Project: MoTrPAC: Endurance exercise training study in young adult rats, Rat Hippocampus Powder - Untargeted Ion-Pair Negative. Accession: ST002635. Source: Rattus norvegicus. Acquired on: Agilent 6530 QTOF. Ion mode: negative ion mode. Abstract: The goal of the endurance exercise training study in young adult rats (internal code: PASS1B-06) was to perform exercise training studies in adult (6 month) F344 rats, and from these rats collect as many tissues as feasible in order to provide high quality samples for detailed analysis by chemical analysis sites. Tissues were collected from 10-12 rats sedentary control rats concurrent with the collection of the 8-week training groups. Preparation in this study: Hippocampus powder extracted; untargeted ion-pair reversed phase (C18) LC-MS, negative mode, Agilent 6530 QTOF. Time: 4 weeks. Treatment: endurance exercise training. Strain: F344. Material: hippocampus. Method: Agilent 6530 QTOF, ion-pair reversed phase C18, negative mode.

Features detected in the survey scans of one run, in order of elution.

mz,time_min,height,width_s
820.057,13.92,1.4e3,11
777.033,13.92,1.3e3,15
839.043,13.92,1.1e3,11
784.042,13.93,1.3e3,15
677.026,13.93,1.3e3,8
1117.056,13.93,1.3e3,10
1091.045,13.93,1.2e3,7
100.934,13.93,1.1e3,13
1129.044,13.93,1.1e3,6
748.036,13.95,1.2e3,10
1131.049,13.95,1.2e3,13
1135.047,13.95,1.1e3,8
473.218,13.97,2.4e3,15
775.036,13.97,1.8e3,9
757.032,13.97,1.7e3,12
783.063,13.97,1.5e3,11
985.011,13.97,1.4e3,7
955.043,13.97,1.3e3,19
833.036,13.97,1.2e3,7
814.053,13.97,1.2e3,13
912.069,13.97,1.1e3,33
411.249,13.98,3.4e3,6
1087.047,13.98,1.5e3,8
1035.037,13.98,1.4e3,8
711.021,13.98,1.3e3,10
1000.085,13.98,1.2e3,22
841.050,13.98,1.2e3,5
498.292,13.98,1.2e3,10
1169.055,14.00,1.7e3,13
769.029,14.00,1.2e3,9
1009.049,14.00,1.1e3,15
401.337,14.02,1.4e3,9
669.009,14.02,1.1e3,11
911.764,14.03,5.0e3,52
1085.052,14.03,1.7e3,14
788.048,14.03,1.2e3,11
595.994,14.03,1.1e3,23
801.050,14.03,1.1e3,7
1145.052,14.05,2.1e3,17
1195.058,14.05,1.8e3,19
818.064,14.05,1.4e3,7
1141.049,14.05,1.4e3,12
923.034,14.05,1.2e3,12
1126.077,14.05,1.1e3,8
1081.717,14.07,4.6e3,25
1055.045,14.07,2.1e3,17
1011.036,14.07,1.5e3,12
919.035,14.07,1.4e3,4
1035.054,14.07,1.3e3,6
834.047,14.07,1.3e3,7
945.032,14.07,1.1e3,18
812.036,14.07,1.1e3,16
815.037,14.07,1.1e3,8
741.808,14.08,4.0e3,64
571.853,14.08,3.6e3,44
389.309,14.08,2.7e3,18
1183.062,14.08,1.7e3,15
1175.064,14.08,1.6e3,16
143.991,14.08,1.4e3,12
982.038,14.08,1.2e3,19
1198.090,14.08,1.2e3,7
1190.081,14.08,1.2e3,10
872.065,14.08,1.1e3,9
996.741,14.10,5.1e3,45
1123.026,14.10,2.5e3,20
1153.052,14.10,1.9e3,17
1069.044,14.10,1.8e3,24
1113.062,14.10,1.6e3,14
999.048,14.10,1.5e3,14
1053.045,14.10,1.5e3,16
997.043,14.10,1.3e3,15
1017.031,14.10,1.3e3,8
1068.065,14.10,1.2e3,8
953.041,14.12,2.4e3,28
1059.037,14.12,1.7e3,11
1041.040,14.12,1.6e3,29
1106.057,14.12,1.5e3,14
1088.061,14.12,1.3e3,16
1021.038,14.12,1.2e3,15
546.261,14.12,1.1e3,11
991.041,14.12,1.1e3,9
1131.060,14.13,1.8e3,8
1147.067,14.13,1.6e3,11
1165.062,14.13,1.6e3,20
1083.050,14.13,1.6e3,20
1025.040,14.13,1.5e3,21
1090.068,14.13,1.5e3,8
1001.038,14.13,1.4e3,11
449.335,14.13,1.4e3,6
1049.046,14.13,1.4e3,20
1019.032,14.13,1.3e3,6
1027.045,14.13,1.2e3,15
1048.058,14.13,1.1e3,11
970.045,14.13,1.1e3,9
572.310,14.15,2.5e3,15
391.289,14.15,2.5e3,25
1155.054,14.15,2.1e3,24
1072.057,14.15,1.8e3,9
1175.051,14.15,1.8e3,6
1141.052,14.15,1.8e3,8
1035.039,14.15,1.8e3,7
1029.043,14.15,1.6e3,13
1075.047,14.15,1.6e3,18
390.311,14.15,1.6e3,9
1173.054,14.15,1.6e3,22
985.017,14.15,1.3e3,10
1082.055,14.15,1.3e3,8
469.284,14.15,1.3e3,8
989.034,14.15,1.2e3,22
946.050,14.15,1.1e3,9
1103.045,14.17,2.2e3,12
1181.054,14.17,2.1e3,16
1161.047,14.17,1.7e3,12
1033.037,14.17,1.7e3,12
1024.052,14.17,1.5e3,9
1134.054,14.17,1.5e3,15
1158.065,14.17,1.5e3,12
1092.058,14.17,1.5e3,11
1032.056,14.17,1.4e3,14
1007.047,14.17,1.3e3,26
950.049,14.17,1.2e3,14
1003.026,14.17,1.2e3,11
485.278,14.17,1.1e3,19
472.258,14.18,1.8e3,28
1079.052,14.18,1.8e3,10
1111.051,14.18,1.8e3,15
1160.069,14.18,1.8e3,14
1054.050,14.18,1.7e3,11
1113.047,14.18,1.7e3,13
1063.047,14.18,1.7e3,23
1170.064,14.18,1.5e3,19
1084.066,14.18,1.4e3,14
1023.058,14.18,1.3e3,10
1060.058,14.18,1.3e3,14
1027.033,14.18,1.3e3,7
959.035,14.18,1.1e3,15
1038.032,14.20,2.2e3,10
1147.051,14.20,2.0e3,10
1043.043,14.20,2.0e3,11
1151.056,14.20,2.0e3,17
1193.060,14.20,2.0e3,18
1089.042,14.20,1.9e3,17
1172.068,14.20,1.9e3,9
1099.047,14.20,1.9e3,17
1179.056,14.20,1.8e3,23
1120.063,14.20,1.8e3,12
1184.068,14.20,1.7e3,7
1196.072,14.20,1.7e3,18
1098.052,14.20,1.6e3,6
1115.050,14.20,1.5e3,15
1144.063,14.20,1.5e3,11
554.006,14.20,1.5e3,14
808.595,14.20,1.4e3,6
1058.054,14.20,1.4e3,19
1190.062,14.20,1.4e3,9
1005.041,14.20,1.3e3,23
1047.040,14.20,1.3e3,14
1002.055,14.20,1.3e3,11
999.034,14.20,1.2e3,11
948.050,14.20,1.2e3,9
987.037,14.20,1.2e3,7
951.031,14.20,1.1e3,6
947.022,14.20,1.1e3,19
1118.058,14.22,1.6e3,15
975.035,14.22,1.3e3,21
1034.053,14.22,1.2e3,12
1022.042,14.22,1.2e3,8
130.939,14.25,2.6e3,6
1173.006,14.25,2.3e3,9
327.184,14.25,2.1e3,14
1073.003,14.25,2.0e3,6
1063.001,14.25,1.8e3,22
996.018,14.25,1.8e3,7
1050.999,14.25,1.7e3,10
1035.008,14.25,1.7e3,13
1011.008,14.25,1.6e3,18
1006.008,14.25,1.6e3,13
1105.005,14.25,1.6e3,13
1059.000,14.25,1.5e3,6
940.008,14.25,1.2e3,31
741.789,14.27,4.2e3,22
1140.029,14.27,2.3e3,7
1038.007,14.27,2.2e3,23
1110.026,14.27,2.1e3,34
1191.017,14.27,2.1e3,16
1101.010,14.27,2.1e3,20
1142.026,14.27,1.8e3,32
1049.014,14.27,1.7e3,15
1139.013,14.27,1.7e3,14
1026.994,14.27,1.7e3,13
1015.002,14.27,1.6e3,5
994.011,14.27,1.6e3,10
1069.014,14.27,1.5e3,10
986.027,14.27,1.4e3,9
1037.016,14.27,1.3e3,19
1013.018,14.27,1.3e3,18
987.001,14.27,1.3e3,6
570.316,14.27,1.2e3,16
973.001,14.27,1.2e3,13
141.013,14.27,1.2e3,19
